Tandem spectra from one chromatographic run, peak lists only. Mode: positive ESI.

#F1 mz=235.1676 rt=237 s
[{235.1673, 1000} {170.9585, 152} {152.9474, 130} {164.8484, 25}]

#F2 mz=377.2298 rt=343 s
[{156.1386, 1000} {100.0759, 103} {360.8919, 52} {138.8713, 42}]

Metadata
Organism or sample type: Bacillus subtilis
Mass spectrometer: Q Exactive
Study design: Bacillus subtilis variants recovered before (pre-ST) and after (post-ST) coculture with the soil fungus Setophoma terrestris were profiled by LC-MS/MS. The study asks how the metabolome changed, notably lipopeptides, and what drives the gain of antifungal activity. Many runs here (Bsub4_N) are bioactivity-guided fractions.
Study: Bacillus-Fungus interaction IV
